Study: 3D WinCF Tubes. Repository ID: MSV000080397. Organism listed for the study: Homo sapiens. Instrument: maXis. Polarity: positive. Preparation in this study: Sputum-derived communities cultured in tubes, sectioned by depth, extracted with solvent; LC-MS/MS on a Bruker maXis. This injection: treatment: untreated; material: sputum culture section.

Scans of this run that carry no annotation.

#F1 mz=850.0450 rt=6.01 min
119.0850,64 | 120.0787,59 | 135.0060,126 | 141.0285,58 | 176.0645,63 | 265.8646,61 | 371.1110,63 | 437.1917,1000 | 438.1936,334 | 529.1171,60 | 653.3075,60 | 808.0012,266 | 809.0091,78 | 810.0120,70

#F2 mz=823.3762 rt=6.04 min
118.0851,155 | 155.0305,113 | 235.0613,138 | 296.1401,120 | 369.2406,128 | 409.1774,109 | 411.2808,122 | 416.2201,109 | 436.0840,109 | 437.1891,1000 | 439.2009,109 | 460.1857,115 | 617.0742,107 | 735.4413,107

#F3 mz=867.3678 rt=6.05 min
336.2788,44 | 393.1962,39 | 395.1221,40 | 402.2824,50 | 437.1909,65 | 438.1982,47 | 453.1666,1000 | 454.1663,190 | 455.1694,110 | 471.1767,37 | 511.3264,36 | 574.9951,36 | 801.4630,38 | 829.3782,45

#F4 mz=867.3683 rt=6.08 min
226.9525,44 | 231.0918,47 | 339.0477,48 | 341.3208,45 | 380.2226,45 | 436.2252,45 | 437.1905,130 | 438.1988,59 | 453.0961,47 | 453.1671,1000 | 454.1691,209 | 455.1700,130 | 529.1945,51 | 726.9378,47

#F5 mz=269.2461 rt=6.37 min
92.0497,140 | 130.0833,133 | 158.0573,129 | 159.0686,1000 | 160.0764,191 | 168.0803,227 | 172.0767,661 | 173.0799,195 | 177.0417,167 | 184.0742,464 | 185.0821,418 | 186.0862,163 | 200.1082,138 | 211.0289,144

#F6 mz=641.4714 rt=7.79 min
189.0757,24 | 287.2421,24 | 297.2358,29 | 321.2403,175 | 340.2567,25 | 341.0051,28 | 343.1709,26 | 343.2220,1000 | 343.9849,26 | 344.2275,185 | 345.2345,187 | 346.2474,31 | 347.2517,26 | 373.1893,29

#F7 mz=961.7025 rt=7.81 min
321.2449,72 | 343.2233,646 | 344.2234,163 | 367.2224,167 | 636.4493,87 | 657.4417,98 | 659.4357,140 | 661.4185,68 | 661.5765,65 | 663.4556,1000 | 663.5427,70 | 664.4590,292 | 665.4715,108 | 726.5681,68

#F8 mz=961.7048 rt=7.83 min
274.1050,110 | 324.2712,116 | 343.2202,336 | 367.2226,201 | 511.2725,118 | 546.9650,106 | 663.4514,1000 | 664.4515,292 | 664.5047,133 | 665.4610,173 | 740.0090,139 | 811.5624,123 | 925.6424,118 | 957.9838,110

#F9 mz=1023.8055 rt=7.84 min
104.0108,144 | 176.0644,142 | 302.0289,144 | 359.2027,135 | 426.0141,156 | 566.2438,172 | 639.8770,135 | 663.4576,151 | 664.4713,135 | 666.4837,307 | 724.5145,137 | 725.5538,890 | 726.5486,1000 | 727.5612,227

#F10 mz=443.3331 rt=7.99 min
97.0968,108 | 160.0755,115 | 170.1096,90 | 171.0105,97 | 171.0339,106 | 180.9565,111 | 216.9170,95 | 255.1521,95 | 261.1212,127 | 342.3057,104 | 343.3046,95 | 379.3354,106 | 424.3208,106 | 443.3379,1000

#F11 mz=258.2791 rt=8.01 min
81.0334,193 | 104.0452,114 | 116.0653,118 | 119.0721,114 | 142.0500,114 | 144.0352,134 | 146.0596,274 | 147.0652,191 | 162.0558,156 | 175.0637,1000 | 176.0713,234 | 186.0971,98 | 188.0698,124 | 242.0829,112

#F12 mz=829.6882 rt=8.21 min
86.0941,62 | 146.9811,74 | 155.0082,67 | 165.0276,72 | 184.0731,1000 | 264.2677,136 | 551.4956,120 | 630.6187,100 | 643.4521,61 | 649.6302,71 | 650.6341,68 | 687.6274,110 | 689.6417,65 | 690.6833,82

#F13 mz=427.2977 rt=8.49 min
95.0858,148 | 111.0527,371 | 111.0683,144 | 113.0358,253 | 120.0782,156 | 123.1123,138 | 159.0203,1000 | 163.0976,126 | 184.0878,126 | 268.3075,238 | 311.2852,130 | 326.2788,142 | 327.3174,130 | 425.3661,138

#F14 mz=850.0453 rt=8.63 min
120.9668,122 | 124.9975,142 | 184.0727,1000 | 186.0728,176 | 211.0405,130 | 213.1161,148 | 237.9533,152 | 372.1877,126 | 441.2299,144 | 659.2849,160 | 661.6110,152 | 662.6221,124 | 808.0020,336 | 809.0222,258

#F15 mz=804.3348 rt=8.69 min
85.0951,73 | 146.9799,158 | 166.0966,188 | 167.0396,154 | 168.0387,372 | 184.0723,1000 | 185.0765,152 | 619.4614,74 | 621.4829,72 | 659.2881,415 | 660.2866,182 | 661.2923,69 | 661.6127,71 | 677.3121,79

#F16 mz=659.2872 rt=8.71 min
97.1027,75 | 184.0717,174 | 186.0729,81 | 217.1162,76 | 256.0230,76 | 460.1943,75 | 520.5239,79 | 526.4547,80 | 550.3083,76 | 575.5437,79 | 583.2401,201 | 638.3124,84 | 656.4002,81 | 659.2850,1000

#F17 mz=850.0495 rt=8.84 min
184.0720,1000 | 185.0772,190 | 186.0714,155 | 265.2556,148 | 298.9622,157 | 389.3077,150 | 492.2956,157 | 641.2609,160 | 661.6088,348 | 662.6296,221 | 666.6327,176 | 669.6055,214 | 788.4943,152 | 808.0032,557

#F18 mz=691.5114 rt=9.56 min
109.1036,139 | 180.1017,139 | 184.0708,448 | 185.0817,158 | 209.1560,158 | 233.1148,130 | 238.1587,145 | 548.5141,141 | 550.4805,126 | 551.4908,143 | 688.4879,170 | 688.6207,185 | 689.4913,145 | 691.5123,1000

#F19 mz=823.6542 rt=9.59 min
87.9072,121 | 98.9845,125 | 121.8693,123 | 146.9805,150 | 164.0065,160 | 184.0715,800 | 192.0256,126 | 423.3250,1000 | 424.3248,365 | 441.3370,306 | 442.3354,273 | 685.6064,153 | 756.5438,231 | 763.4698,155

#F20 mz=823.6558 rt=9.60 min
86.0929,100 | 124.9964,159 | 184.0720,412 | 264.2656,111 | 423.3219,1000 | 424.3212,493 | 441.3317,171 | 464.3455,115 | 639.4931,307 | 640.4916,171 | 753.6060,109 | 757.5542,122 | 763.4822,189 | 764.4977,196

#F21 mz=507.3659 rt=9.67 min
83.0265,414 | 101.0680,351 | 132.0999,333 | 162.0526,391 | 273.2204,374 | 282.3176,351 | 284.2950,535 | 390.3044,310 | 460.2326,322 | 463.3476,454 | 487.9343,339 | 504.5283,333 | 505.4026,512 | 507.3686,1000

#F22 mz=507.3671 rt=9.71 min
105.8721,646 | 117.0935,717 | 125.0676,737 | 132.0976,586 | 133.0900,667 | 169.1931,596 | 307.3063,616 | 321.0540,616 | 488.2856,596 | 504.3473,606 | 505.3449,687 | 505.4005,858 | 505.5310,879 | 507.3692,1000

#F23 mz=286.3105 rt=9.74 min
97.0733,148 | 104.0493,113 | 128.0688,107 | 144.0758,109 | 147.0670,231 | 161.0553,111 | 175.0618,1000 | 186.0541,725 | 187.0502,109 | 188.0708,364 | 189.0747,302 | 199.0700,135 | 200.0682,129 | 202.0797,208

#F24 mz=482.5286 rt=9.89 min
107.0865,160 | 117.0033,165 | 176.1463,178 | 219.9431,181 | 227.2042,215 | 228.2331,162 | 228.2601,160 | 242.2967,181 | 254.2860,324 | 380.3895,173 | 411.3878,168 | 464.5051,186 | 480.5510,431 | 482.5313,1000

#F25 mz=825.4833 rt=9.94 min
87.1002,109 | 124.0848,85 | 184.0742,650 | 185.0818,140 | 208.0010,100 | 305.9795,1000 | 306.9783,132 | 616.5905,112 | 649.6387,91 | 697.4835,95 | 757.5566,102 | 821.5958,86 | 823.5554,173 | 825.4803,236

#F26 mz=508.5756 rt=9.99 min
142.9470,104 | 177.1051,116 | 246.1516,106 | 256.2664,104 | 270.3136,97 | 298.3300,115 | 323.1624,97 | 382.3224,99 | 383.3219,93 | 450.2697,118 | 469.5329,104 | 483.0767,95 | 506.5772,118 | 508.5818,1000

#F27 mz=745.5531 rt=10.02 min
86.0938,92 | 184.0726,1000 | 185.0778,65 | 247.2400,66 | 339.2855,59 | 542.4896,73 | 600.5039,75 | 602.5170,69 | 603.5325,535 | 604.5356,219 | 605.5466,102 | 606.5563,59 | 666.4839,66 | 667.4862,53

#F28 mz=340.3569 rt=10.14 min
91.0531,143 | 124.9976,139 | 133.0843,141 | 145.0703,128 | 184.0710,132 | 192.2324,130 | 210.0484,115 | 212.1047,109 | 264.2757,147 | 265.2784,147 | 296.3251,124 | 338.2798,117 | 338.3562,156 | 340.3559,1000

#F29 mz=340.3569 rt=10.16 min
88.0738,348 | 114.0951,119 | 124.0860,114 | 124.9988,140 | 159.0988,124 | 175.0613,119 | 184.0691,99 | 188.0713,112 | 201.1164,108 | 242.1606,117 | 270.3176,107 | 296.1414,103 | 296.1637,194 | 340.3593,1000

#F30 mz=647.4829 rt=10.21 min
142.1283,136 | 192.1716,145 | 252.2738,131 | 255.1618,138 | 256.3030,133 | 262.2600,129 | 264.2711,229 | 275.2615,131 | 394.2811,138 | 510.2708,143 | 601.4960,152 | 644.6253,136 | 645.5243,200 | 647.4825,1000

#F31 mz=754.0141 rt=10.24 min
87.0417,115 | 184.0731,1000 | 203.1261,137 | 229.1411,74 | 245.1826,70 | 258.1640,87 | 613.5549,98 | 666.4775,86 | 688.6158,75 | 694.5057,83 | 697.4744,101 | 721.4725,81 | 725.5516,75 | 726.5538,111

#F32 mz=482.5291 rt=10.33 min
204.1271,137 | 275.1891,140 | 280.3010,349 | 282.3170,224 | 283.3208,190 | 326.3037,290 | 327.3072,207 | 336.3597,226 | 337.3660,283 | 368.3544,182 | 464.5177,167 | 480.5485,488 | 480.6672,161 | 482.5288,1000

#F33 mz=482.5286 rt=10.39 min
83.0828,104 | 95.0859,96 | 226.2495,112 | 228.2692,121 | 230.2497,139 | 254.2819,206 | 255.2857,115 | 304.3517,110 | 336.3606,107 | 348.7093,101 | 390.4736,104 | 464.5185,200 | 480.5454,162 | 482.5310,1000

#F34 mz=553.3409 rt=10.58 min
228.2330,138 | 254.2812,164 | 256.2596,146 | 441.2145,184 | 442.2576,136 | 480.2847,130 | 494.5694,140 | 497.2778,1000 | 498.2802,629 | 499.2816,224 | 519.4584,136 | 550.6262,601 | 550.7371,134 | 551.6334,513

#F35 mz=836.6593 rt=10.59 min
94.9657,182 | 117.0849,170 | 164.0103,127 | 175.1252,144 | 184.0760,392 | 215.1464,141 | 421.3130,151 | 510.2437,153 | 547.4439,146 | 617.5354,153 | 653.4138,129 | 780.5327,215 | 780.5739,218 | 836.6548,1000

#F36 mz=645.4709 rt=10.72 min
109.0724,183 | 249.1673,203 | 268.1413,180 | 278.2143,209 | 280.2938,187 | 295.2274,199 | 314.2869,219 | 323.9525,187 | 335.2225,257 | 366.3317,196 | 577.4858,206 | 588.5491,309 | 643.5457,383 | 645.4728,1000

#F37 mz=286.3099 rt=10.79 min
104.0635,153 | 123.1057,162 | 146.0593,263 | 147.0637,342 | 164.0847,186 | 174.0544,149 | 175.0611,1000 | 186.0564,302 | 187.0585,236 | 188.0688,604 | 189.0785,192 | 200.0715,331 | 202.0859,234 | 284.3300,139

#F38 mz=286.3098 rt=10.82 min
124.0847,131 | 133.0490,107 | 146.0626,280 | 147.0670,337 | 161.1184,117 | 175.0622,1000 | 176.0697,180 | 186.0583,491 | 187.0610,146 | 188.0696,441 | 190.0911,125 | 202.0863,240 | 214.0805,144 | 216.1184,112

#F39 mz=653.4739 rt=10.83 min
124.0825,107 | 149.1252,126 | 168.1345,119 | 184.0662,122 | 199.1448,141 | 282.2741,107 | 304.3028,151 | 311.2916,111 | 318.2143,124 | 396.2885,128 | 544.5314,109 | 588.5202,130 | 651.4537,113 | 653.4769,1000

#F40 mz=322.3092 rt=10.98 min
46.9349,165 | 97.0494,228 | 99.0220,170 | 110.0584,174 | 112.0741,117 | 127.0921,126 | 147.1148,122 | 177.0681,117 | 235.1070,137 | 238.1189,128 | 281.1198,120 | 294.1593,126 | 320.1693,187 | 322.3107,1000

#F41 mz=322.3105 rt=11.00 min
84.0768,104 | 97.0476,130 | 98.0551,122 | 110.0578,419 | 111.0641,118 | 124.0781,130 | 143.0564,159 | 173.1095,122 | 237.1217,159 | 238.1161,142 | 242.7237,102 | 264.1268,106 | 320.1701,157 | 322.3094,1000

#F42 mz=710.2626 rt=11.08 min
133.0726,96 | 171.1482,102 | 334.0298,94 | 334.3023,92 | 526.2673,98 | 645.5427,110 | 667.2361,1000 | 667.3202,116 | 668.1655,116 | 668.2376,512 | 669.2343,534 | 670.2398,208 | 708.2622,146 | 708.5013,89

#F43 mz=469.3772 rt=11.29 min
142.9733,72 | 214.2553,71 | 242.2814,74 | 246.0895,70 | 248.8319,85 | 253.0799,88 | 254.2862,91 | 271.3247,71 | 341.2035,81 | 365.9555,73 | 466.5324,1000 | 467.4380,79 | 467.5368,695 | 469.3828,75

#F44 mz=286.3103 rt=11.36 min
95.9933,129 | 127.1101,127 | 128.0487,209 | 137.0741,145 | 146.0597,334 | 174.0572,127 | 175.0630,818 | 185.1278,146 | 186.0545,1000 | 187.0566,145 | 188.0685,570 | 201.0825,131 | 228.1521,129 | 244.1692,156

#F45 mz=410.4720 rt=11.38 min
87.9781,118 | 132.9834,105 | 135.0823,133 | 176.0593,93 | 182.0949,120 | 189.0022,135 | 198.9516,112 | 206.1372,93 | 214.2525,97 | 216.0661,105 | 270.3140,97 | 326.2900,95 | 343.2262,133 | 410.4713,1000

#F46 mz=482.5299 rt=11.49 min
52.9508,75 | 128.1364,70 | 163.0927,66 | 224.9745,68 | 226.2563,121 | 254.2823,220 | 257.2746,75 | 258.2828,80 | 403.2083,69 | 411.3196,71 | 464.5215,111 | 480.5152,100 | 480.5493,71 | 482.5313,1000

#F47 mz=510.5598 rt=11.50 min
89.0591,135 | 104.9680,111 | 172.0337,111 | 240.2372,124 | 242.2781,109 | 254.2811,298 | 256.2615,190 | 283.2635,127 | 284.3488,131 | 308.2376,106 | 465.5256,106 | 469.3805,180 | 508.5820,1000 | 510.5552,417

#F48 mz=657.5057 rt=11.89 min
107.0844,178 | 190.0172,215 | 205.1136,232 | 230.9227,185 | 243.2102,198 | 314.3223,245 | 319.2202,272 | 391.9635,228 | 429.9662,185 | 431.3936,228 | 545.4459,232 | 654.4814,215 | 655.5360,191 | 657.5131,1000

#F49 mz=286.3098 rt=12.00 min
108.0658,119 | 122.9403,117 | 137.0694,137 | 146.0598,211 | 147.0677,407 | 166.1429,117 | 174.0558,136 | 175.0616,1000 | 186.0558,397 | 186.0891,205 | 188.0695,465 | 215.0939,117 | 226.0848,126 | 284.1978,136

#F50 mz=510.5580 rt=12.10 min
67.9155,165 | 155.1915,139 | 171.0158,148 | 254.2862,136 | 272.9840,120 | 284.2952,122 | 286.3232,158 | 293.7471,120 | 445.5288,160 | 451.2027,151 | 469.3756,122 | 505.0219,122 | 508.5788,1000 | 510.5656,655

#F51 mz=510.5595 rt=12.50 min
132.0837,115 | 216.9255,102 | 251.0060,97 | 254.2477,100 | 254.2757,104 | 255.2884,109 | 256.2644,122 | 259.2803,112 | 282.2818,161 | 287.3091,102 | 464.5192,95 | 492.5458,118 | 508.5798,1000 | 510.5604,523

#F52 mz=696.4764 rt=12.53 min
164.0052,78 | 222.1182,75 | 368.9924,67 | 381.3748,66 | 435.3953,84 | 477.4487,65 | 522.7121,79 | 560.5001,1000 | 561.5037,393 | 562.5054,203 | 569.2185,64 | 654.6086,64 | 693.5621,64 | 694.4816,106

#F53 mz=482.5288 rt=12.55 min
89.0572,151 | 134.9990,132 | 175.1056,153 | 214.2464,161 | 226.2493,272 | 234.9334,167 | 254.2847,580 | 257.2713,156 | 258.2819,140 | 282.3180,172 | 464.5157,228 | 466.5485,177 | 480.5432,571 | 482.5312,1000

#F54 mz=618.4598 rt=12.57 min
105.0697,150 | 125.0720,130 | 162.9046,130 | 288.0139,152 | 319.1013,150 | 336.2885,143 | 406.3432,127 | 421.9780,116 | 496.5648,114 | 528.5085,145 | 560.5035,1000 | 561.5029,431 | 562.4880,138 | 616.5861,167

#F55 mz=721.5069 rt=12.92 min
124.1157,70 | 184.0775,72 | 439.3038,84 | 495.2600,96 | 542.4851,118 | 551.3264,86 | 607.3943,229 | 608.3912,135 | 663.4506,127 | 664.4481,72 | 666.4830,87 | 684.4334,84 | 685.4368,1000 | 686.4362,84

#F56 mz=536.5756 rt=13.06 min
99.1306,125 | 252.2641,197 | 254.2861,144 | 256.2668,179 | 264.2688,1000 | 265.2669,513 | 270.1270,127 | 282.2802,261 | 282.3153,140 | 283.2841,191 | 284.2923,201 | 429.2856,135 | 496.2144,131 | 536.5764,733

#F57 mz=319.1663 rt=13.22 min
107.0599,102 | 108.0431,110 | 173.1022,109 | 211.1027,102 | 212.1074,169 | 213.1141,473 | 214.1089,191 | 236.1035,233 | 237.1111,303 | 237.1719,121 | 238.1132,114 | 278.1425,127 | 295.0771,113 | 319.1660,1000

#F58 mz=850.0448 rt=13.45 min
166.0607,126 | 184.0745,153 | 201.0229,146 | 301.1999,134 | 373.2232,120 | 468.8692,144 | 516.7338,115 | 576.8070,118 | 588.6401,122 | 600.7491,115 | 661.6147,126 | 807.6585,128 | 807.9954,1000 | 808.9935,183

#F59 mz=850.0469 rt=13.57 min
140.0667,140 | 156.8921,129 | 174.8975,145 | 184.0821,124 | 200.1079,140 | 313.9588,131 | 341.1146,140 | 373.1041,117 | 524.7992,126 | 682.5877,129 | 691.2726,131 | 804.9941,124 | 807.9951,1000 | 808.9957,367
